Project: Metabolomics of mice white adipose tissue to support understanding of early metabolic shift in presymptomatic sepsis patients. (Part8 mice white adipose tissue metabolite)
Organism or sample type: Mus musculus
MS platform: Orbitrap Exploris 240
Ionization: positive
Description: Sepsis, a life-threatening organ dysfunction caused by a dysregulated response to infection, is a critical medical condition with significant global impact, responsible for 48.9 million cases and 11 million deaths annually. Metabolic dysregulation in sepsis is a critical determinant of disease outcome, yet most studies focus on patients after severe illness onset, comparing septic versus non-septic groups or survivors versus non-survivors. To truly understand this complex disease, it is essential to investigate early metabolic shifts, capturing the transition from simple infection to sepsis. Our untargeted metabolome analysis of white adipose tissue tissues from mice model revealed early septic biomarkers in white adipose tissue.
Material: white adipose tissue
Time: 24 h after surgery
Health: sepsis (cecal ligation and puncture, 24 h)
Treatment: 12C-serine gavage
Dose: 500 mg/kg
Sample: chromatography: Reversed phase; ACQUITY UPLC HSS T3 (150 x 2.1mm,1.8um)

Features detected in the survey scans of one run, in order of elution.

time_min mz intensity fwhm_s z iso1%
4.19 467.801 7.0e4 10 - -
4.20 86.096 3.8e5 7 1 5
4.20 257.247 1.6e5 313 - -
4.20 363.790 7.4e4 58 - -
4.21 73.969 2.7e5 6 - -
4.21 313.310 2.0e5 337 - -
4.21 79.956 9.6e4 11 - -
4.22 114.066 6.2e4 16 - -
4.22 381.800 6.1e4 85 - -
4.22 198.209 5.7e4 3 - -
4.23 431.818 7.5e4 7 1 15
4.23 485.811 6.6e4 11 - -
4.25 114.091 2.6e5 4 - -
4.25 148.977 2.0e5 81 - -
4.25 119.959 1.8e5 16 - -
4.25 118.966 1.7e5 47 - -
4.25 103.050 8.1e4 21 - -
4.26 254.139 1.2e5 5 1 21
4.26 216.978 9.0e4 6 - -
4.26 143.118 8.2e4 3 - -
4.27 73.969 3.0e5 3 - -
4.28 335.006 5.8e5 3 1 11
4.28 273.084 4.4e5 3 - -
4.28 138.043 3.7e5 4 - -
4.28 175.002 2.0e5 4 - -
4.28 119.959 1.6e5 28 - -
4.28 295.066 1.3e5 3 - -
4.28 236.971 6.7e4 3 - -
4.29 114.091 2.7e5 3 - -
4.30 215.994 2.4e5 6 - -
4.30 217.992 1.1e5 6 - -
4.30 225.126 1.1e5 6 - -
4.34 181.026 4.8e5 3 - -
4.34 198.053 8.0e4 3 - -
4.34 295.891 6.6e4 81 - -
4.36 189.073 5.5e5 9 1 6
4.36 89.964 4.8e5 14 1 3
4.36 75.044 8.9e4 10 - -
4.38 146.118 4.2e5 9 1 9
4.38 139.050 2.5e5 3 - -
4.38 121.040 1.6e5 3 - -
4.39 152.107 5.0e5 7 1 11
4.39 228.098 8.7e4 3 - -
4.39 79.956 8.1e4 45 - -
4.39 467.801 6.8e4 45 - -
4.39 119.070 6.1e4 11 - -
4.40 166.086 6.7e4 4 - -
4.41 182.081 5.0e5 3 1 10
4.41 165.055 2.5e5 3 - -
4.41 136.076 1.2e5 3 - -
4.42 114.066 6.7e4 13 - -
4.44 114.091 2.7e5 11 - -
4.46 132.958 5.3e5 15 1 2
4.46 88.076 2.7e5 88 - -
4.46 239.248 8.9e4 2 - -
4.47 258.108 2.8e5 2 - -
4.47 126.066 2.3e5 2 - -
4.47 202.119 5.9e4 4 - -
4.48 484.828 1.0e5 45 - -
4.48 204.087 9.2e4 3 - -
4.48 236.113 7.7e4 3 - -
4.50 74.060 3.1e5 6 - -
4.51 96.044 1.2e5 20 - -
4.52 102.091 1.6e5 3 - -
4.52 203.178 1.6e5 2 - -
4.53 282.120 6.5e5 3 - -
4.53 261.144 5.3e5 2 - -
4.54 204.134 5.5e5 3 - -
4.54 511.200 1.1e5 2 - -
4.55 117.055 1.3e5 11 - -
4.57 153.041 5.9e5 3 - -
4.57 213.123 6.0e4 17 - -
4.59 180.102 5.7e4 4 - -
4.61 118.123 2.0e5 3 - -
4.61 154.123 1.9e5 3 - -
4.61 96.081 1.0e5 2 - -
4.61 172.146 9.9e4 3 - -
4.65 431.819 8.5e4 45 - -
4.66 86.060 2.6e5 4 - -
4.66 208.154 9.9e4 4 - -
4.67 196.181 4.6e5 3 - -
4.67 210.112 1.8e5 9 1 12
4.67 96.044 1.7e5 25 - -
4.68 89.964 3.8e5 32 - -
4.68 136.062 1.2e5 27 - -
4.70 204.134 3.5e5 3 - -
4.71 107.070 1.9e5 39 - -
4.72 250.144 1.6e5 8 1 17
4.72 124.053 1.3e5 3 - -
4.73 202.004 1.7e5 3 - -
4.73 204.002 8.3e4 3 - -
4.74 252.123 1.9e5 9 1 17
4.76 241.155 7.7e4 35 - -
4.76 135.044 5.8e4 7 - -
4.78 172.170 8.4e4 10 - -
4.78 438.416 7.3e4 2 - -
4.78 72.044 6.2e4 82 - -
4.79 198.209 1.3e5 3 - -
4.79 230.175 9.0e4 3 - -
4.80 150.969 4.3e5 30 - -
4.80 166.072 1.6e5 4 - -
4.80 139.050 9.4e4 20 - -
4.81 339.059 4.7e5 3 - -
4.81 97.028 8.0e4 2 - -
4.82 229.155 1.7e5 3 - -
4.82 126.066 7.2e4 3 - -
4.82 114.066 7.1e4 58 - -
4.82 218.175 6.6e4 3 - -
4.84 236.128 3.3e5 11 - -
4.85 276.144 5.3e5 3 - -
4.85 156.138 4.3e5 3 1 10
4.87 177.076 8.4e4 13 - -
4.88 150.969 5.0e5 5 - -
4.88 212.206 1.9e5 4 2 27
4.89 217.068 8.6e4 14 - -
4.89 485.811 7.1e4 46 - -
4.91 172.133 2.1e5 3 - -
4.91 196.097 1.2e5 2 - -
4.94 175.048 4.5e5 3 - -
4.94 238.144 3.1e5 14 - -
4.94 168.066 2.4e5 3 - -
4.95 178.123 1.3e5 11 - -
4.95 135.102 9.7e4 4 - -
4.95 81.070 6.9e4 4 - -
4.97 74.060 2.6e5 45 - -
5.00 478.108 1.5e5 3 - -
5.02 246.206 2.4e5 3 - -
5.02 203.139 6.7e4 3 - -
5.03 97.076 2.7e5 20 - -
5.05 159.013 1.2e5 112 - -
5.05 350.034 8.8e4 3 - -
5.05 282.170 6.8e4 7 1 30
5.06 138.043 3.1e5 3 - -
5.06 599.091 2.3e5 3 - -
5.06 313.125 2.1e5 3 - -
5.06 348.036 1.8e5 3 - -
5.06 119.959 1.6e5 101 - -
5.06 369.013 1.5e5 3 - -
5.06 310.176 1.1e5 7 1 18
5.06 159.028 7.8e4 3 - -
5.06 199.128 6.1e4 3 - -
5.07 362.086 6.3e5 3 - -
5.10 245.100 4.8e5 22 1 9
5.10 307.122 9.0e4 3 - -
5.12 199.180 3.7e5 9 1 13
5.12 246.206 1.6e5 3 - -
5.12 152.057 1.2e5 3 - -
5.12 284.099 1.2e5 3 - -
5.13 83.049 6.9e4 35 - -
5.15 89.964 2.5e5 26 - -
5.15 271.075 8.6e4 4 - -
5.15 203.139 6.8e4 3 - -
5.15 130.159 6.1e4 16 - -
5.16 173.078 2.2e5 3 - -
5.16 133.086 2.0e5 4 - -
5.16 168.123 1.8e5 3 - -
5.16 187.144 1.1e5 4 - -
5.16 434.189 9.9e4 2 - -
5.17 213.160 8.6e4 14 - -
5.18 159.029 3.5e5 3 - -
5.18 259.079 1.0e5 2 - -
5.18 219.086 9.3e4 2 - -
5.18 293.113 7.6e4 4 - -
5.19 485.359 3.0e5 3 - -
5.19 236.128 2.9e5 10 1 19
5.19 275.075 1.7e5 3 - -
5.19 115.075 1.5e5 29 - -
5.19 138.049 6.2e4 4 - -
5.21 99.044 3.5e5 4 - -
5.21 71.049 6.6e4 4 - -
5.23 244.191 6.3e5 3 - -
5.25 183.113 7.1e4 2 - -
5.27 152.057 4.0e5 3 - -
5.27 144.066 2.7e5 4 - -
5.27 160.076 2.4e5 3 - -
5.27 69.034 1.9e5 4 - -
5.27 126.055 6.2e4 6 - -
5.27 264.159 6.0e4 4 - -
5.29 165.031 3.1e5 8 1 8
5.29 131.070 1.2e5 14 - -
5.29 314.850 7.2e4 51 - -
5.30 240.144 1.0e5 22 - -
5.30 149.081 9.2e4 19 - -
5.33 209.092 2.9e5 4 - -
5.34 302.196 5.5e5 3 - -
5.34 307.065 4.5e5 3 - -
5.34 192.066 1.9e5 4 - -
5.34 122.096 1.0e5 9 - -
5.34 133.050 6.3e4 3 - -
5.35 255.207 9.7e4 2 - -
5.37 290.160 2.8e5 3 - -
5.39 250.144 3.0e5 7 1 16
5.39 220.146 1.5e5 3 - -
5.39 276.181 1.0e5 3 - -
5.40 81.148 2.9e5 3 - -
5.40 276.108 1.7e5 11 1 14
5.40 101.060 1.1e5 42 - -
5.40 150.055 1.0e5 3 - -
5.41 97.169 4.1e5 3 - -
5.42 199.108 8.9e4 3 - -
5.43 146.081 1.5e5 34 - -
5.43 76.039 1.3e5 3 - -
5.45 167.082 1.2e5 4 - -
5.46 88.112 3.2e5 3 - -
5.46 136.062 2.4e5 4 - -
5.46 100.112 1.2e5 55 - -
5.46 239.175 8.7e4 4 - -
5.46 71.086 7.7e4 4 - -
5.46 298.115 5.9e4 3 - -
5.47 144.138 1.7e5 3 - -
5.47 138.128 1.4e5 5 - -
5.47 230.183 6.2e4 314 - -
5.49 239.149 2.6e5 4 - -
5.49 256.175 2.0e5 3 - -
5.52 129.128 2.5e5 3 - -
5.52 773.394 2.2e5 3 - -
5.52 423.167 2.2e5 3 - -
5.52 447.189 1.4e5 3 - -
5.52 391.996 1.2e5 5 - -
5.52 599.772 1.1e5 3 - -
5.52 170.160 1.0e5 3 - -
5.52 868.342 9.9e4 3 - -
5.52 405.181 8.1e4 3 - -
5.53 601.273 6.3e5 3 2 78
5.53 596.295 5.5e5 3 - -
5.53 823.344 5.1e5 3 1 57
5.53 801.362 4.7e5 3 - -
5.53 687.333 4.7e5 3 - -
5.53 679.851 4.6e5 3 - -
5.53 175.134 4.5e5 3 - -
5.53 558.341 4.4e5 3 - -
5.53 600.770 4.1e5 3 - -
5.53 973.484 3.7e5 3 1 70
5.53 109.092 3.4e5 3 - -
5.53 628.233 3.4e5 3 2 97
5.53 793.374 3.0e5 3 - -
5.53 611.260 3.0e5 3 - -
5.53 595.288 3.0e5 3 - -
5.53 679.348 2.9e5 3 - -
5.53 479.763 2.9e5 3 2 59
5.53 136.081 2.8e5 3 - -
5.53 811.851 2.4e5 3 2 153
5.53 195.112 2.4e5 3 - -
5.53 446.182 2.4e5 3 - -
5.53 697.822 2.2e5 3 2 118
5.53 113.087 2.1e5 3 - -
5.53 768.417 2.1e5 3 - -
5.53 400.178 2.1e5 3 - -
5.53 627.733 2.0e5 3 - -
5.53 110.098 2.0e5 3 - -
5.53 800.858 2.0e5 3 - -
5.53 291.064 2.0e5 3 - -
5.53 745.429 1.9e5 3 - -
5.53 155.097 1.6e5 3 - -
5.53 674.238 1.5e5 3 - -
5.53 604.278 1.5e5 3 - -
5.53 108.086 1.5e5 3 - -
5.53 156.126 1.4e5 3 - -
5.53 686.334 1.4e5 3 2 109
5.53 315.064 1.4e5 3 - -
5.53 273.054 1.4e5 3 - -
5.53 573.807 1.3e5 3 - -
5.53 258.089 1.3e5 3 - -
5.53 296.043 1.2e5 5 - -
5.53 272.066 1.0e5 3 - -
5.53 437.162 9.7e4 3 - -
5.53 218.100 9.7e4 3 - -
5.53 385.213 9.6e4 3 - -
5.53 212.092 9.3e4 3 - -
5.53 112.080 9.0e4 3 - -
5.53 305.080 8.6e4 3 - -
5.53 406.012 7.6e4 5 - -
5.54 172.124 2.2e5 3 - -
5.54 225.196 1.1e5 3 - -
5.54 567.878 8.7e4 3 - -
5.54 205.988 6.7e4 15 - -
5.54 122.009 6.0e4 37 - -
5.55 265.079 2.8e5 4 - -
5.56 209.102 5.1e5 3 1 8
5.56 100.076 2.2e5 28 - -
5.56 163.096 1.3e5 3 - -
5.56 191.091 8.7e4 3 - -
5.57 208.133 2.8e5 5 1 12
5.57 231.084 1.2e5 3 - -
5.57 188.068 7.5e4 3 - -
5.57 149.060 6.2e4 3 - -
5.57 266.011 5.9e4 3 - -
5.58 188.092 1.6e5 3 - -
5.58 184.170 1.2e5 3 - -
5.58 114.066 5.7e4 6 - -
5.59 384.772 5.6e5 4 2 46
5.59 247.115 6.7e4 4 - -
5.59 112.076 6.3e4 4 - -
5.61 221.170 4.0e5 4 - -
5.62 300.217 3.7e5 3 - -
5.62 136.112 9.0e4 11 - -
5.63 222.149 2.6e5 4 1 13
5.63 193.138 7.8e4 3 - -
5.63 359.104 7.2e4 3 - -
5.63 173.081 6.1e4 3 - -
5.63 241.155 6.1e4 6 - -
5.64 264.159 1.3e5 4 - -
5.64 467.348 1.2e5 3 - -
5.64 234.178 9.4e4 3 - -
5.66 119.090 6.3e4 67 - -
5.67 154.050 1.0e5 3 - -
5.67 180.102 9.1e4 6 - -
5.69 217.105 4.3e5 4 - -
5.69 177.112 3.9e5 4 1 8
5.69 398.141 2.7e5 3 - -
5.69 212.149 9.8e4 3 - -
5.69 127.075 8.8e4 4 - -
5.70 241.215 4.2e5 3 2 28
5.70 251.077 2.8e5 3 - -
5.70 137.046 2.5e5 3 - -
5.70 377.146 7.4e4 3 - -
5.72 318.191 1.1e5 3 - -
5.76 250.144 8.2e4 11 - -
5.76 179.091 6.3e4 5 - -
5.77 300.202 3.2e5 4 - -
5.77 346.222 2.1e5 3 - -
5.77 283.175 1.9e5 3 - -
5.77 293.191 1.2e5 3 - -
5.77 264.188 1.0e5 3 - -
5.77 585.375 8.5e4 3 - -
5.78 264.873 1.9e5 68 - -
5.78 263.889 1.6e5 76 - -
5.78 664.786 1.4e5 4 2 70
5.78 485.811 5.9e4 34 - -
5.79 90.055 1.4e5 3 - -
5.79 484.828 6.6e4 32 - -
5.80 269.159 5.2e5 5 1 11
5.80 240.079 5.1e5 3 - -
5.80 242.100 3.4e5 3 - -
5.80 202.107 1.8e5 3 - -
5.80 242.076 1.6e5 3 - -
5.80 265.196 1.1e5 3 - -
5.80 184.097 6.6e4 4 - -
5.82 384.115 8.8e4 3 - -
5.82 257.180 6.1e4 3 - -
5.83 206.139 2.2e5 5 - -
5.84 193.138 2.4e5 3 - -
5.84 234.178 2.3e5 3 - -
5.84 467.348 1.7e5 3 1 28
5.84 196.170 1.7e5 90 1 12
5.84 165.112 7.9e4 6 - -
5.85 88.076 3.3e5 83 - -
5.85 254.094 1.7e5 3 - -
5.85 284.134 6.0e4 3 - -
5.85 181.072 6.0e4 4 - -
5.86 203.139 6.2e4 4 - -
5.88 115.039 4.1e5 4 - -
5.88 285.217 6.0e4 5 - -
5.89 252.109 1.7e5 4 - -
5.90 304.175 1.8e5 87 1 16
5.90 362.759 1.1e5 3 - -
5.90 281.912 5.9e4 61 - -
5.91 157.083 1.0e5 6 - -
5.91 467.801 5.9e4 34 - -
5.92 269.159 4.0e5 3 - -
5.92 270.155 3.5e5 3 - -
5.92 292.201 1.6e5 2 - -
5.92 235.118 7.7e4 3 - -
5.92 207.123 7.1e4 3 - -
5.92 127.075 5.9e4 22 - -
5.92 103.050 5.7e4 67 - -
5.93 258.170 3.6e5 3 - -
5.93 300.199 1.5e5 3 - -
5.93 375.767 9.9e4 3 2 50
5.93 599.390 8.4e4 3 - -
5.94 293.191 4.8e5 3 2 33
5.94 159.102 3.6e5 4 - -
5.94 264.188 2.8e5 3 - -
5.94 85.065 2.0e5 3 - -
5.94 585.375 1.9e5 3 - -
5.94 276.180 1.2e5 3 - -
5.94 71.049 8.5e4 4 - -
5.96 95.060 1.2e5 6 - -
5.96 150.055 6.6e4 3 - -
5.97 344.228 3.6e5 3 - -
5.97 526.361 3.4e5 3 1 37
5.97 250.093 2.5e5 3 - -
5.97 201.110 1.0e5 2 - -
5.97 142.086 6.3e4 12 - -
5.98 130.147 4.4e5 3 - -
5.98 113.120 3.7e5 3 - -
5.99 165.112 2.1e5 4 - -
5.99 183.149 1.8e5 3 - -
5.99 103.075 8.8e4 4 - -
5.99 199.108 5.9e4 4 - -
6.00 254.094 1.1e5 3 - -
6.00 434.780 7.3e4 3 - -
6.01 177.112 2.8e5 3 - -
6.01 261.131 2.6e5 3 - -
6.01 362.759 2.0e5 3 - -
6.01 149.961 9.4e4 150 - -
6.01 186.112 7.8e4 5 - -
6.02 375.767 1.7e5 3 2 60
6.02 199.157 7.5e4 3 - -
6.02 195.113 6.1e4 4 - -
